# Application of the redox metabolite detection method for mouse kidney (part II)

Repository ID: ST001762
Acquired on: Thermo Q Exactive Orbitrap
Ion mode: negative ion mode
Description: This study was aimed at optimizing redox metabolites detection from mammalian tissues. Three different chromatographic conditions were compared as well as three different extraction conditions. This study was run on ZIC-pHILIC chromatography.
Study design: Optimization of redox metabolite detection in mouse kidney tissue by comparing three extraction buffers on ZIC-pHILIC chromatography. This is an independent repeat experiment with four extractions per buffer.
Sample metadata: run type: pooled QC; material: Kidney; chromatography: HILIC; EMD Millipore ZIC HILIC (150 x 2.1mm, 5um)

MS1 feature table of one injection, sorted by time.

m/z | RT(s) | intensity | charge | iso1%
309.034 | 295 | 7.4e4 | - | -
763.565 | 295 | 6.6e4 | - | -
555.239 | 295 | 6.2e4 | - | -
170.082 | 295 | 6.0e4 | - | -
130.023 | 295 | 5.9e4 | - | -
156.943 | 295 | 5.4e4 | - | -
431.030 | 295 | 4.8e4 | - | -
279.039 | 297 | 3.2e5 | 1 | 13
174.099 | 297 | 2.4e5 | - | -
408.142 | 297 | 1.5e5 | 1 | 26
135.045 | 297 | 8.7e4 | - | -
435.089 | 297 | 7.6e4 | - | -
281.018 | 297 | 7.1e4 | - | -
172.142 | 297 | 6.5e4 | - | -
467.052 | 297 | 5.2e4 | - | -
135.945 | 298 | 4.7e5 | - | -
487.132 | 298 | 1.8e5 | 1 | 20
205.160 | 298 | 1.6e5 | - | -
155.108 | 298 | 1.0e5 | - | -
116.928 | 298 | 9.8e4 | - | -
327.045 | 298 | 8.3e4 | - | -
266.047 | 298 | 7.7e4 | - | -
425.059 | 298 | 7.6e4 | - | -
131.035 | 298 | 7.5e4 | - | -
381.007 | 298 | 5.6e4 | - | -
173.009 | 298 | 5.2e4 | - | -
163.076 | 298 | 5.0e4 | - | -
307.061 | 300 | 1.6e5 | - | -
133.087 | 300 | 1.3e5 | - | -
191.108 | 300 | 7.2e4 | - | -
446.098 | 300 | 7.1e4 | - | -
74.991 | 300 | 6.5e4 | - | -
88.988 | 300 | 5.9e4 | - | -
569.255 | 300 | 5.8e4 | - | -
149.097 | 301 | 1.0e5 | - | -
336.073 | 301 | 9.8e4 | - | -
245.078 | 301 | 8.5e4 | - | -
245.030 | 301 | 7.9e4 | - | -
443.107 | 301 | 7.0e4 | - | -
194.869 | 301 | 6.7e4 | - | -
156.943 | 301 | 6.6e4 | - | -
207.139 | 301 | 5.7e4 | - | -
127.040 | 301 | 5.7e4 | - | -
110.025 | 301 | 5.6e4 | - | -
244.906 | 301 | 5.5e4 | - | -
213.982 | 301 | 5.0e4 | - | -
213.143 | 301 | 4.8e4 | - | -
444.090 | 303 | 2.1e5 | 1 | 21
182.964 | 303 | 1.3e5 | - | -
189.004 | 303 | 1.0e5 | - | -
371.009 | 303 | 1.0e5 | - | -
166.023 | 303 | 8.5e4 | - | -
160.949 | 303 | 7.0e4 | - | -
328.046 | 303 | 6.8e4 | - | -
112.999 | 303 | 6.6e4 | - | -
146.025 | 303 | 5.5e4 | - | -
92.022 | 303 | 5.5e4 | - | -
193.123 | 303 | 4.9e4 | - | -
324.094 | 303 | 4.8e4 | - | -
379.101 | 304 | 1.7e5 | - | -
132.929 | 304 | 1.3e5 | - | -
117.056 | 304 | 9.9e4 | - | -
199.000 | 304 | 8.9e4 | - | -
98.025 | 304 | 8.9e4 | - | -
199.134 | 304 | 6.8e4 | - | -
211.134 | 304 | 5.4e4 | - | -
143.035 | 304 | 5.4e4 | - | -
240.871 | 304 | 5.2e4 | - | -
242.982 | 304 | 4.7e4 | - | -
99.045 | 306 | 6.5e4 | - | -
401.083 | 306 | 4.8e4 | - | -
199.038 | 307 | 5.8e5 | - | -
136.035 | 307 | 3.4e5 | - | -
187.098 | 307 | 6.9e4 | - | -
169.123 | 307 | 5.4e4 | - | -
186.046 | 309 | 3.1e5 | - | -
161.009 | 309 | 9.9e4 | - | -
170.028 | 309 | 8.4e4 | - | -
89.046 | 309 | 7.4e4 | - | -
133.945 | 309 | 4.9e4 | - | -
96.985 | 310 | 1.1e5 | - | -
201.023 | 310 | 7.7e4 | - | -
257.240 | 310 | 5.6e4 | - | -
154.942 | 310 | 5.2e4 | - | -
259.921 | 310 | 4.8e4 | - | -
230.981 | 310 | 4.6e4 | - | -
96.977 | 312 | 3.8e5 | - | -
136.028 | 312 | 1.5e5 | - | -
212.980 | 312 | 1.2e5 | - | -
122.033 | 312 | 8.1e4 | - | -
126.092 | 312 | 5.6e4 | - | -
116.035 | 312 | 5.2e4 | - | -
159.103 | 312 | 5.2e4 | - | -
91.040 | 313 | 2.9e5 | - | -
156.030 | 313 | 2.0e5 | - | -
194.082 | 313 | 7.6e4 | - | -
574.968 | 313 | 7.6e4 | - | -
114.020 | 313 | 7.6e4 | - | -
149.995 | 313 | 7.5e4 | - | -
162.023 | 313 | 7.4e4 | - | -
373.985 | 313 | 6.8e4 | - | -
219.044 | 313 | 6.8e4 | - | -
124.004 | 313 | 6.0e4 | - | -
185.118 | 313 | 5.5e4 | - | -
192.998 | 313 | 5.5e4 | - | -
265.025 | 313 | 5.0e4 | - | -
244.906 | 313 | 4.8e4 | - | -
293.052 | 315 | 5.4e5 | 1 | 16
197.006 | 315 | 4.2e5 | - | -
220.009 | 315 | 3.0e5 | 1 | 9
258.921 | 315 | 1.8e5 | - | -
337.016 | 315 | 1.6e5 | 1 | 16
302.970 | 315 | 1.2e5 | - | -
198.954 | 315 | 1.1e5 | - | -
270.975 | 315 | 1.0e5 | - | -
158.017 | 315 | 8.2e4 | - | -
217.035 | 315 | 7.5e4 | - | -
292.192 | 315 | 6.4e4 | - | -
223.134 | 315 | 6.0e4 | - | -
257.925 | 315 | 6.0e4 | - | -
169.123 | 315 | 5.9e4 | - | -
155.071 | 315 | 5.8e4 | - | -
221.182 | 315 | 5.3e4 | - | -
315.034 | 316 | 1.9e5 | 1 | 16
146.046 | 316 | 1.2e5 | - | -
172.987 | 316 | 1.1e5 | - | -
235.082 | 316 | 9.5e4 | - | -
165.997 | 316 | 8.7e4 | - | -
219.014 | 316 | 8.2e4 | - | -
278.951 | 316 | 5.3e4 | - | -
288.986 | 318 | 1.9e5 | 1 | 12
71.014 | 318 | 1.7e5 | - | -
236.998 | 318 | 1.3e5 | - | -
223.964 | 318 | 9.5e4 | - | -
254.698 | 318 | 7.9e4 | 3 | 38
336.899 | 318 | 7.1e4 | - | -
262.977 | 318 | 7.0e4 | - | -
213.143 | 318 | 7.0e4 | - | -
240.871 | 318 | 6.6e4 | - | -
201.113 | 318 | 6.2e4 | - | -
191.108 | 318 | 5.8e4 | - | -
332.992 | 318 | 5.5e4 | - | -
245.047 | 318 | 5.1e4 | - | -
360.072 | 319 | 2.3e5 | - | -
276.932 | 319 | 1.2e5 | - | -
298.914 | 319 | 1.1e5 | - | -
89.029 | 319 | 1.0e5 | - | -
149.097 | 319 | 8.9e4 | - | -
105.019 | 319 | 8.8e4 | - | -
169.087 | 319 | 8.1e4 | - | -
377.008 | 319 | 6.6e4 | - | -
115.021 | 319 | 6.4e4 | - | -
116.080 | 319 | 6.1e4 | - | -
287.989 | 319 | 6.0e4 | - | -
89.031 | 319 | 5.6e4 | - | -
245.114 | 319 | 5.2e4 | - | -
148.994 | 319 | 5.1e4 | - | -
194.869 | 319 | 4.9e4 | - | -
89.022 | 321 | 4.3e5 | - | -
89.027 | 321 | 4.1e5 | - | -
89.033 | 321 | 7.1e4 | - | -
251.003 | 321 | 6.8e4 | - | -
172.142 | 321 | 6.3e4 | - | -
148.033 | 321 | 5.3e4 | - | -
232.925 | 321 | 5.1e4 | - | -
156.943 | 322 | 7.6e4 | - | -
197.030 | 322 | 7.3e4 | - | -
99.045 | 322 | 5.9e4 | - | -
163.113 | 322 | 5.6e4 | - | -
187.061 | 322 | 5.4e4 | - | -
159.066 | 322 | 5.0e4 | - | -
114.936 | 324 | 1.6e5 | - | -
72.970 | 324 | 6.0e4 | - | -
131.071 | 324 | 5.1e4 | - | -
401.012 | 325 | 5.2e4 | - | -
194.046 | 325 | 4.4e5 | - | -
235.953 | 325 | 1.1e5 | - | -
522.911 | 325 | 5.1e4 | - | -
204.913 | 327 | 1.2e5 | - | -
320.896 | 327 | 8.1e4 | - | -
112.999 | 327 | 6.2e4 | - | -
169.123 | 327 | 5.8e4 | - | -
159.030 | 327 | 5.2e4 | - | -
206.047 | 327 | 4.7e4 | - | -
155.002 | 328 | 2.5e5 | - | -
123.999 | 328 | 1.1e5 | - | -
185.155 | 328 | 1.1e5 | - | -
199.982 | 328 | 6.3e4 | - | -
127.040 | 328 | 6.1e4 | - | -
224.011 | 328 | 5.3e4 | - | -
367.990 | 328 | 5.1e4 | - | -
174.955 | 328 | 5.1e4 | - | -
199.134 | 328 | 4.9e4 | - | -
396.971 | 330 | 1.3e5 | - | -
386.973 | 330 | 1.1e5 | - | -
241.020 | 330 | 9.9e4 | - | -
156.943 | 330 | 8.1e4 | - | -
125.900 | 330 | 7.5e4 | - | -
294.904 | 330 | 5.2e4 | - | -
372.971 | 330 | 5.0e4 | - | -
